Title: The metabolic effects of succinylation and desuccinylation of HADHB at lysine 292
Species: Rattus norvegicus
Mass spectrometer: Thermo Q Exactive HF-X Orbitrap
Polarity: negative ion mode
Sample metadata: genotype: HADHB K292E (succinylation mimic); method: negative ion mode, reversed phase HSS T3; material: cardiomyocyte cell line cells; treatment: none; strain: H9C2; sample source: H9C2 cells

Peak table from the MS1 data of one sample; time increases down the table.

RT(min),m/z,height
6.47,146.036,2.2e6
6.47,370.206,1.4e6
6.47,349.215,1.4e6
6.47,777.562,1.3e6
6.47,267.196,9.4e5
6.47,425.051,9.2e5
6.47,886.555,8.4e5
6.47,261.112,8.4e5
6.47,133.065,8.4e5
6.47,234.149,8.0e5
6.47,281.124,7.4e5
6.47,157.050,6.8e5
6.47,141.009,6.5e5
6.47,90.955,5.2e5
6.48,255.197,5.2e6
6.48,265.090,2.6e6
6.48,389.075,1.9e6
6.48,247.218,1.6e6
6.48,149.009,1.1e6
6.48,474.688,7.4e5
6.49,265.128,1.5e6
6.49,103.002,8.1e5
6.49,695.336,7.1e5
6.49,162.013,6.5e5
6.50,846.625,2.5e6
6.50,293.159,2.2e6
6.50,293.129,2.1e6
6.50,161.059,1.8e6
6.50,457.258,1.6e6
6.50,197.096,1.4e6
6.50,253.180,9.7e5
6.50,237.058,8.8e5
6.50,297.279,7.6e5
6.50,180.989,7.6e5
6.50,802.591,6.4e5
6.50,159.102,5.9e5
6.50,152.001,5.1e5
6.52,327.217,5.1e6
6.52,242.212,2.6e6
6.52,403.363,2.0e6
6.52,177.037,2.0e6
6.52,400.340,1.8e6
6.52,267.160,1.7e6
6.52,408.252,1.1e6
6.52,530.283,6.7e5
6.52,171.027,5.0e5
6.53,263.165,3.3e6
6.53,868.612,2.7e6
6.53,208.098,2.6e6
6.53,526.482,1.8e6
6.53,253.143,1.7e6
6.53,167.019,1.6e6
6.53,181.159,1.2e6
6.53,251.112,1.1e6
6.53,253.217,9.6e5
6.53,315.178,9.1e5
6.53,787.597,8.5e5
6.53,763.522,7.9e5
6.53,332.245,7.3e5
6.53,852.607,7.1e5
6.53,815.561,6.6e5
6.53,764.610,6.2e5
6.53,373.040,5.1e5
6.54,466.328,3.8e6
6.54,413.197,1.9e6
6.54,235.169,1.9e6
6.54,528.282,1.6e6
6.54,841.573,1.3e6
6.54,365.267,1.3e6
6.54,414.358,1.0e6
6.54,151.061,8.7e5
6.54,343.285,7.7e5
6.54,602.186,6.9e5
6.54,738.536,6.7e5
6.54,75.558,5.2e5
6.54,85.028,4.9e5
6.55,231.160,4.0e6
6.55,806.585,9.2e5
6.55,398.264,6.7e5
6.55,421.368,6.6e5
6.55,183.102,6.5e5
6.57,767.537,2.1e6
6.57,257.211,1.6e6
6.57,309.206,1.3e6
6.57,407.257,9.9e5
6.57,102.019,9.8e5
6.57,279.232,5.8e5
6.58,570.321,2.1e6
6.58,541.333,1.7e6
6.58,438.263,1.6e6
6.58,207.138,1.5e6
6.58,225.051,1.2e6
6.58,727.543,1.2e6
6.58,277.145,1.1e6
6.58,271.228,7.8e5
6.58,431.031,7.4e5
6.58,94.924,7.4e5
6.58,551.298,7.4e5
6.58,97.039,6.4e5
6.59,454.323,4.0e6
6.59,433.282,2.1e6
6.59,223.133,1.7e6
6.59,809.517,1.5e6
6.59,762.515,1.3e6
6.59,98.826,1.1e6
6.59,133.013,1.1e6
6.59,698.516,9.7e5
6.59,219.139,9.5e5
6.59,237.149,9.4e5
6.59,487.288,9.0e5
6.59,295.227,8.1e5
6.59,477.313,8.1e5
6.60,241.180,5.1e6
6.60,286.184,3.6e6
6.60,346.227,1.6e6
6.60,211.079,9.8e5
6.60,466.293,9.5e5
6.60,392.119,8.3e5
6.62,626.344,2.5e6
6.63,938.632,3.8e6
6.63,243.009,1.4e6
6.63,316.257,1.2e6
6.64,183.138,5.1e6
6.64,937.616,3.6e6
6.64,275.164,3.0e6
6.64,109.338,2.2e6
6.64,97.075,2.1e6
6.64,269.121,1.8e6
6.65,109.087,4.9e6
6.65,437.269,4.0e6
6.65,433.316,3.8e6
6.65,872.680,3.5e6
6.65,109.333,3.3e6
6.65,132.866,2.2e6
6.65,97.187,2.0e6
6.65,617.272,1.4e6
6.65,335.295,1.3e6
6.65,229.143,1.2e6
6.65,377.200,9.9e5
6.65,109.210,9.8e5
6.67,349.055,5.3e6
6.67,94.979,3.6e6
6.67,509.352,2.8e6
6.67,434.322,2.0e6
6.67,174.014,1.6e6
6.67,955.670,1.5e6
6.67,534.310,1.2e6
6.67,578.300,1.2e6
6.67,78.269,1.2e6
6.67,109.585,8.1e5
6.67,343.248,8.0e5
6.68,222.076,3.4e6
6.68,132.899,1.9e6
6.68,255.105,1.3e6
6.68,137.891,1.3e6
6.68,846.612,1.3e6
6.68,521.352,1.2e6
6.68,233.117,1.2e6
6.68,534.271,1.0e6
6.68,771.511,9.6e5
6.69,92.020,2.5e6
6.69,292.127,1.2e6
6.69,309.206,1.1e6
6.69,765.542,9.0e5
6.70,257.176,3.4e6
6.70,371.244,1.6e6
6.72,255.160,5.9e6
6.72,277.144,4.8e6
6.72,790.560,3.8e6
6.72,494.252,2.2e6
6.72,422.267,2.1e6
6.72,464.279,1.4e6
6.72,362.236,1.2e6
6.72,817.578,1.1e6
6.72,868.611,1.1e6
6.72,333.119,9.6e5
6.72,450.262,7.2e5
6.73,528.307,2.7e6
6.73,819.589,2.6e6
6.73,223.097,2.5e6
6.73,628.359,1.8e6
6.73,566.342,1.8e6
6.73,267.195,1.6e6
6.73,237.149,1.5e6
6.73,173.081,9.2e5
6.74,297.207,1.2e6
6.74,778.564,1.1e6
6.74,156.990,6.7e5
6.74,129.037,6.1e5
6.74,247.218,5.9e5
6.74,263.130,5.5e5
6.74,789.535,4.3e5
6.75,461.368,5.1e6
6.75,299.222,3.6e6
6.75,263.165,1.4e6
6.75,97.039,1.0e6
6.75,793.575,8.6e5
6.75,326.109,7.5e5
6.75,89.020,4.9e5
6.77,510.496,2.9e6
6.77,343.168,2.3e6
6.77,509.489,2.2e6
6.77,701.528,1.0e6
6.77,460.283,8.0e5
6.77,152.034,6.4e5
6.77,269.248,5.6e5
6.77,101.060,5.6e5
6.78,790.549,3.5e6
6.78,582.518,2.7e6
6.78,252.081,1.4e6
6.78,788.536,9.9e5
6.78,508.483,8.0e5
6.78,561.491,7.7e5
6.78,197.020,5.6e5
6.79,591.461,1.6e6
6.79,130.050,5.8e5
6.79,867.595,5.4e5
6.80,502.294,5.5e6
6.80,239.068,3.1e6
6.80,301.015,2.5e6
6.80,229.181,1.6e6
6.80,337.132,1.4e6
6.80,449.042,9.0e5
6.80,353.108,8.7e5
6.82,283.234,2.5e6
6.82,530.302,2.4e6
6.82,365.267,1.5e6
6.82,271.192,9.5e5
6.82,312.225,9.2e5
6.82,113.023,8.9e5
6.82,698.516,8.5e5
6.82,136.050,7.2e5
6.83,283.226,3.7e6
6.83,197.154,3.5e6
6.83,389.207,2.9e6
6.83,283.301,2.5e6
6.83,393.336,2.3e6
6.83,568.265,2.3e6
6.83,431.031,2.2e6
6.83,448.281,1.5e6
6.83,487.289,1.4e6
6.83,520.267,1.2e6
6.83,209.154,1.1e6
6.83,205.160,9.2e5
6.84,215.165,5.3e6
6.84,451.031,3.0e6
6.84,544.265,2.2e6
6.84,541.083,2.1e6
6.84,505.426,2.0e6
6.84,443.315,1.7e6
6.84,329.268,1.3e6
6.84,220.170,1.3e6
6.84,604.357,1.3e6
6.84,194.988,1.2e6
6.84,432.032,1.1e6
6.84,306.075,9.5e5
6.84,225.007,8.9e5
6.84,155.001,5.9e5
6.85,567.532,2.4e6
6.85,367.358,1.7e6
6.85,452.033,1.7e6
6.85,205.122,1.4e6
6.85,225.024,1.2e6
6.85,243.062,9.0e5
6.85,327.217,8.1e5
6.85,251.129,6.7e5
6.87,239.058,4.6e6
6.87,247.187,2.3e6
6.87,224.027,2.1e6
6.87,343.285,2.0e6
6.87,241.038,1.9e6
6.87,301.111,1.5e6
6.88,307.190,3.8e6
6.88,371.064,1.8e6
6.88,98.024,1.5e6
6.88,167.019,8.9e5
6.88,765.542,8.5e5
6.89,297.280,2.7e6
6.89,271.211,7.9e5
6.89,737.536,7.7e5
6.89,164.071,7.6e5
6.89,281.212,5.6e5
6.90,247.170,4.2e6
6.90,259.191,2.6e6
6.92,106.040,4.9e6
6.92,303.217,2.2e6
6.92,262.180,1.3e6
6.92,345.243,7.8e5
6.93,285.243,4.9e6
6.93,379.315,3.5e6
6.93,357.012,2.3e6
6.93,380.319,2.0e6
6.93,506.324,1.5e6
6.93,343.169,1.2e6
6.94,433.064,4.7e6
6.94,325.311,1.5e6
6.94,211.169,1.2e6
6.94,411.019,8.9e5
6.94,393.373,7.7e5
6.95,279.091,4.0e6
6.95,409.022,1.9e6
6.95,357.077,9.5e5
6.95,499.070,7.0e5
6.95,100.003,6.8e5
6.97,343.207,2.8e6
6.97,325.239,2.8e6
6.97,472.314,2.1e6
6.97,548.364,2.0e6
6.97,549.364,1.2e6
6.97,291.162,1.1e6
6.97,885.550,1.1e6
6.97,409.310,1.1e6
6.97,221.081,1.0e6
6.97,528.029,1.0e6
6.97,279.232,7.6e5
6.97,391.270,6.9e5
6.98,819.515,5.5e6
6.98,528.309,5.5e6
6.98,742.540,5.2e6
6.98,300.199,5.2e6
6.98,309.278,5.0e6
6.98,726.545,4.3e6
6.98,463.282,3.9e6
6.98,244.984,3.8e6
6.98,716.526,3.8e6
6.98,277.145,3.4e6
6.98,174.014,3.4e6
6.98,284.221,3.2e6
6.98,166.017,3.1e6
6.98,344.978,2.7e6
6.98,509.287,2.5e6
6.98,409.272,2.4e6
6.98,435.330,2.4e6
6.98,574.497,2.4e6
6.98,180.989,2.2e6
6.98,792.556,2.0e6
6.98,764.531,1.9e6
6.98,112.998,1.9e6
6.98,389.162,1.8e6
6.98,469.294,1.7e6
6.98,369.195,1.6e6
6.98,734.513,1.6e6
6.98,698.516,1.6e6
6.98,444.315,1.5e6
6.98,527.027,1.5e6
6.98,109.070,1.4e6
6.98,343.228,1.3e6
6.98,223.170,1.2e6
6.98,333.239,1.2e6
6.98,355.284,1.2e6
6.98,536.258,1.1e6
6.98,342.247,1.1e6
6.98,377.201,1.1e6
6.98,381.296,1.1e6
6.98,421.270,9.8e5
6.98,237.091,9.4e5
6.98,190.948,9.1e5
6.98,469.256,9.1e5
6.98,432.311,9.0e5
6.98,744.487,8.9e5
6.98,230.986,8.8e5
6.98,83.000,8.0e5
6.98,109.083,8.0e5
6.98,740.523,7.9e5
6.98,126.904,7.9e5
6.98,323.221,7.7e5
6.98,109.074,7.4e5
6.98,732.498,7.2e5
6.98,763.510,6.6e5
6.98,109.087,6.6e5
6.99,333.220,5.4e6
6.99,483.274,5.3e6
6.99,771.512,5.1e6
6.99,775.542,5.0e6
6.99,720.495,4.7e6
6.99,481.256,4.4e6
6.99,152.001,3.9e6
6.99,795.513,3.7e6
6.99,524.301,3.4e6
6.99,99.925,3.3e6
6.99,777.563,3.2e6
6.99,309.153,3.0e6
6.99,112.936,3.0e6
6.99,433.191,2.8e6
6.99,793.501,2.7e6
6.99,736.529,2.7e6
6.99,511.302,2.6e6
6.99,797.527,2.5e6
6.99,759.518,2.2e6
6.99,719.489,2.2e6
6.99,760.519,2.0e6
6.99,334.204,2.0e6
6.99,351.183,2.0e6
6.99,379.297,1.9e6
6.99,160.936,1.8e6
6.99,335.216,1.8e6
6.99,744.552,1.8e6
6.99,341.270,1.7e6
6.99,477.215,1.7e6
6.99,674.508,1.7e6
